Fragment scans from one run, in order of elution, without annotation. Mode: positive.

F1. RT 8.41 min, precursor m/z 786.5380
mz  Int.
105.0375  20
106.0410  1
122.0665  26
123.0638  3
124.0575  100
125.0593  10
128.0793  2
439.2013  6
440.2003  2
495.2607  33
496.2675  13
497.2670  3
551.3265  43
552.3293  15
553.3315  3
607.3912  51
608.3945  20
609.3949  6
663.4568  32
664.4539  15
665.4560  3
666.4542  1

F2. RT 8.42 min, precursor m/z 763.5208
mz  Int.
59.0239  2
98.0384  2
101.0376  100
102.0408  7
102.0953  10
439.2013  2
495.2587  6
496.2610  3
551.3301  10
552.3327  5
607.3838  7
608.3936  3
663.4581  6
664.4464  3

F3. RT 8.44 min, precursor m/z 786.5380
mz  Int.
79.0178  1
83.0220  1
105.0374  19
106.0410  2
122.0663  25
123.0642  4
124.0573  100
125.0589  12
129.0721  1
439.1975  7
495.2628  36
496.2624  13
497.2659  2
551.3269  32
552.3311  18
553.3292  2
607.3925  39
608.3942  15
609.3992  6
663.4520  22
664.4553  15
665.4540  3

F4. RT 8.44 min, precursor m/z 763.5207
mz  Int.
101.0378  100
102.0407  5
102.0937  11
495.2645  8
496.2681  3
551.3283  9
552.3279  3
607.3921  10
608.3911  5
663.4503  7
664.4473  3
761.5271  2

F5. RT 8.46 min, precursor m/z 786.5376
mz  Int.
105.0371  20
106.0405  2
122.0664  26
123.0678  5
124.0103  2
124.0570  100
125.0584  12
127.0577  2
383.1435  1
439.1974  6
440.2036  2
479.6641  1
495.2610  36
496.2632  12
497.2620  1
551.3274  42
552.3311  21
553.3338  4
607.3906  36
608.3945  18
609.3965  4
663.4539  25
664.4588  11
665.4572  2
783.1844  1

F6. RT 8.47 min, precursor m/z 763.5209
mz  Int.
100.0806  2
101.0377  100
102.0366  6
102.0949  16
158.9403  3
198.9526  2
283.1348  2
495.2614  4
551.3249  4
552.3334  5
607.3918  10
608.4075  3
663.4496  5
664.4578  4

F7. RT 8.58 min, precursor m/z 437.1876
mz  Int.
163.0508  8
175.0122  5
179.0435  4
437.1861  100

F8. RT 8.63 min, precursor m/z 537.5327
mz  Int.
158.9380  3
226.9304  2
256.2460  2
267.0617  1
281.2814  12
282.2646  100
283.2685  25
284.2774  5
299.2924  13
300.2944  3
311.2870  2
535.3072  1
537.5333  1

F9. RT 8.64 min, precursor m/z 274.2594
mz  Int.
88.0401  8
91.0187  7
100.0407  10
106.0568  5
179.0644  5
191.0648  16
205.0810  11
218.0893  6
230.1194  6
254.2325  6
256.2457  22
274.2591  100

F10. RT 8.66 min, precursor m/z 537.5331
mz  Int.
90.9428  2
158.9393  2
226.9348  2
254.2279  1
256.2464  3
281.2806  14
282.2646  100
283.2679  26
284.2737  3
299.2923  13
300.2936  5
310.3012  1
311.2872  2
537.5317  1

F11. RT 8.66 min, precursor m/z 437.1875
mz  Int.
162.9738  5
267.0980  7
371.1555  4
435.1814  4
435.2137  5
435.2652  4
437.1871  100

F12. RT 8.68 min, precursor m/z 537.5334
mz  Int.
90.9416  2
158.9402  1
256.2458  2
281.2811  16
282.2653  100
283.2694  22
284.2691  3
299.2920  16
300.2955  5
301.2999  1
310.2980  2
311.2814  3
537.5404  2

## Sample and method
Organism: Roseomonas sp.
Instrument: impact HD
Run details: material: culture extract of skin isolate; setting: human skin isolate; medium: TSB; extract: SPE HLB, 100% MeOH elution
Dataset: Human Skin Microbiome Isolates
